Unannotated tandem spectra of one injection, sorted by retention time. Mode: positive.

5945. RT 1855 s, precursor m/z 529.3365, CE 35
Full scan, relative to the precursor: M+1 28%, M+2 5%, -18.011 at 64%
-----
  475.140=5%
  479.284=3%
  493.081=16%
  511.092=100%
-----

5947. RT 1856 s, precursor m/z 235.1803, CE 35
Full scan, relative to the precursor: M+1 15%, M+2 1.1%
-----
  86.055=100%
  87.093=46%
  151.053=6%
  166.083=55%
-----

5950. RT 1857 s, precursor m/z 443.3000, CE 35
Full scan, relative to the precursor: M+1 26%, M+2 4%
-----
  389.252=9%
  407.182=36%
  425.145=100%
  426.170=3%
-----

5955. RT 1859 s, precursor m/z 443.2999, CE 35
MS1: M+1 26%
-----
  389.232=9%
  407.189=36%
  425.166=100%
  426.149=3%
-----

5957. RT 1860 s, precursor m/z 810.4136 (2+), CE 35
-----
  666.151=17%
  679.808=23%
  680.454=52%
  722.769=21%
  736.327=35%
  737.083=100%
  788.289=16%
  789.036=6%
  793.962=5%
  802.131=66%
  803.026=7%
  1065.435=7%
  1066.457=7%
  1164.464=17%
  1165.506=23%
  1166.511=7%
  1221.734=7%
  1222.619=8%
-----

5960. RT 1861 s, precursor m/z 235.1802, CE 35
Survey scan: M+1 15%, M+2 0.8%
-----
  86.027=100%
  87.131=7%
  166.116=5%
-----

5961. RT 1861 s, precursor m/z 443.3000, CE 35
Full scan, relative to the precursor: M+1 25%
-----
  389.279=10%
  407.252=41%
  408.359=2%
  425.245=100%
  426.242=4%
-----

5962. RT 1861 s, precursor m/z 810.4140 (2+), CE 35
-----
  666.099=24%
  679.793=40%
  680.546=48%
  722.689=21%
  736.363=64%
  737.021=100%
  788.142=21%
  793.676=6%
  801.875=62%
  802.553=27%
  994.395=6%
  1065.391=13%
  1066.455=9%
  1164.457=27%
  1165.464=21%
  1166.569=7%
  1221.473=10%
  1222.542=9%
-----

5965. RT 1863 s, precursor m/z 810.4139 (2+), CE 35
-----
  665.786=6%
  666.531=7%
  680.097=49%
  681.088=12%
  722.615=12%
  736.618=100%
  737.587=19%
  788.089=16%
  789.013=4%
  794.263=5%
  801.769=27%
  802.574=7%
  994.436=5%
  1065.485=8%
  1066.458=5%
  1164.479=17%
  1165.539=12%
  1221.514=8%
-----

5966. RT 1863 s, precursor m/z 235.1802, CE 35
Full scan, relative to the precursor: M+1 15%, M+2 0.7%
-----
  86.065=100%
  166.097=5%
-----

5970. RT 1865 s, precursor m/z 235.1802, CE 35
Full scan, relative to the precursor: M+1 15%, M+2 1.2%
-----
  86.059=100%
  87.055=7%
  166.014=5%
-----

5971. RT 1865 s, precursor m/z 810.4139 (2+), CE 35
-----
  666.067=16%
  679.766=42%
  680.535=44%
  722.411=12%
  723.178=13%
  736.323=81%
  737.019=100%
  738.087=8%
  787.899=16%
  788.554=14%
  801.949=49%
  994.415=7%
  1065.458=13%
  1164.454=29%
  1165.500=20%
  1166.493=7%
  1221.459=10%
  1222.543=10%
-----

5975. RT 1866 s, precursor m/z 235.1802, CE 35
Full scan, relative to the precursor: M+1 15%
-----
  86.060=100%
  87.078=6%
  166.146=5%
-----

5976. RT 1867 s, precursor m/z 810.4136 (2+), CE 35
-----
  666.084=20%
  679.853=51%
  680.643=50%
  722.641=19%
  736.336=96%
  737.069=100%
  738.071=10%
  787.835=18%
  788.578=18%
  793.646=13%
  802.028=45%
  1065.425=15%
  1066.454=7%
  1164.503=36%
  1165.517=17%
  1166.470=8%
  1221.545=12%
  1222.541=8%
-----

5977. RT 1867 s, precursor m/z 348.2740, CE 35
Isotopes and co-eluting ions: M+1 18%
-----
  155.051=29%
  172.940=100%
  212.892=47%
  277.337=3%
  295.190=55%
  311.334=3%
  312.256=9%
  312.958=41%
  330.043=7%
-----

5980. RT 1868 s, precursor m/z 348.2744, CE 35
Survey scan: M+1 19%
-----
  155.130=25%
  172.923=100%
  190.078=2%
  195.125=4%
  212.872=62%
  277.262=3%
  295.165=52%
  312.224=12%
  313.073=43%
  329.216=3%
  330.158=4%
-----

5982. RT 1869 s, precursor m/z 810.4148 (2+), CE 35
-----
  666.187=18%
  680.087=70%
  680.992=15%
  722.727=18%
  736.337=50%
  737.058=100%
  788.314=17%
  793.252=6%
  801.866=48%
  802.508=28%
  994.369=6%
  1065.439=9%
  1066.438=7%
  1164.495=21%
  1165.478=21%
  1166.578=7%
  1221.469=7%
  1222.528=10%
-----

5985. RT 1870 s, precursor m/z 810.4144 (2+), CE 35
-----
  665.882=13%
  666.551=11%
  680.058=92%
  681.047=17%
  722.625=25%
  736.348=100%
  737.058=90%
  738.027=10%
  787.788=15%
  788.641=15%
  793.625=9%
  801.735=28%
  1065.480=13%
  1066.438=8%
  1164.472=35%
  1165.546=22%
  1221.508=13%
  1222.591=9%
-----

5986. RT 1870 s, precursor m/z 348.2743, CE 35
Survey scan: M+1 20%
-----
  155.163=22%
  172.925=100%
  195.062=5%
  213.082=43%
  277.296=2%
  295.127=49%
  312.222=7%
  312.954=46%
  329.408=3%
  330.196=4%
-----

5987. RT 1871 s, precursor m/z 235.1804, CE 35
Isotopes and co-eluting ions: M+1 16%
-----
  86.041=100%
  87.045=6%
  166.058=6%
-----

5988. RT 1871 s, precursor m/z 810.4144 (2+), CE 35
-----
  665.821=10%
  666.546=17%
  679.861=34%
  680.491=55%
  722.688=20%
  736.315=59%
  737.053=100%
  787.816=9%
  788.583=17%
  801.841=52%
  802.498=33%
  1065.395=12%
  1066.461=8%
  1164.496=28%
  1165.460=19%
  1166.538=7%
  1221.505=10%
  1222.522=9%
-----

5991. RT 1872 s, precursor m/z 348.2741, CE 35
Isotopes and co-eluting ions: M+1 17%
-----
  155.123=24%
  172.926=100%
  190.148=2%
  195.168=4%
  212.946=54%
  277.273=3%
  295.093=52%
  311.131=2%
  312.169=11%
  312.979=45%
  329.341=3%
  330.192=5%
  331.182=2%
-----

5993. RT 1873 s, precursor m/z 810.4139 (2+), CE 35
-----
  666.162=13%
  667.059=4%
  679.781=17%
  680.527=48%
  722.355=4%
  723.096=11%
  736.085=5%
  736.893=100%
  788.556=15%
  802.173=51%
  803.056=5%
  1065.562=8%
  1066.518=4%
  1164.489=15%
  1165.499=17%
  1166.459=5%
  1221.540=4%
  1222.498=7%
-----

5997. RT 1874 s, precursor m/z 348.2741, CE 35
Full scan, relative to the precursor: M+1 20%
-----
  155.146=23%
  172.940=100%
  190.182=2%
  195.144=6%
  212.893=79%
  277.294=2%
  295.139=47%
  311.297=3%
  312.004=3%
  312.984=47%
  329.191=3%
  330.185=5%
  331.194=2%
-----

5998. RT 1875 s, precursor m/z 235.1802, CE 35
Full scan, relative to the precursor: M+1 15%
-----
  86.039=100%
  87.076=51%
  151.121=7%
  166.102=53%
-----

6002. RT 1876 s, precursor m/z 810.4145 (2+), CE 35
-----
  665.804=8%
  666.515=7%
  680.054=46%
  680.976=14%
  722.627=14%
  736.581=100%
  737.548=17%
  787.800=8%
  788.558=11%
  793.165=5%
  801.796=12%
  994.433=5%
  1065.382=6%
  1066.427=5%
  1164.455=20%
  1165.515=12%
  1221.518=8%
  1222.515=6%
-----

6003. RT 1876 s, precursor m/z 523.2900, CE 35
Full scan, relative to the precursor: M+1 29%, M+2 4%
-----
  367.252=4%
  385.238=2%
  407.385=4%
  425.256=3%
  443.213=63%
  444.269=7%
  461.195=100%
  462.284=5%
  469.147=42%
  470.193=4%
  487.165=63%
  488.221=6%
  505.084=81%
  506.181=7%
-----

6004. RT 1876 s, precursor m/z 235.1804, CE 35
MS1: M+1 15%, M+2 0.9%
-----
  86.058=100%
  87.067=47%
  151.050=6%
  166.056=50%
-----

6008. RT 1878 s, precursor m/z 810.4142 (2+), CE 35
-----
  665.865=13%
  666.650=14%
  679.889=47%
  680.559=42%
  722.662=21%
  727.966=9%
  736.369=100%
  737.232=94%
  788.134=26%
  793.170=10%
  801.907=22%
  994.366=6%
  1065.428=10%
  1066.436=8%
  1164.459=30%
  1165.538=20%
  1221.555=13%
  1222.554=7%
-----

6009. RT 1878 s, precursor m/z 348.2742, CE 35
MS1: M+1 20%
-----
  155.159=5%
  173.009=23%
  195.077=7%
  212.906=100%
  295.247=19%
  311.983=2%
  312.852=22%
-----

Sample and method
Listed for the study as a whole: Jatropha curcas, blank sample
MS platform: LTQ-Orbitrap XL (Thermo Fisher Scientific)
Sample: dev stage: stage 1 (female flower-buds); organism: Jatropha curcas; tissue: fruit; isolate: KDRI2022_SE15_JC0001
Study: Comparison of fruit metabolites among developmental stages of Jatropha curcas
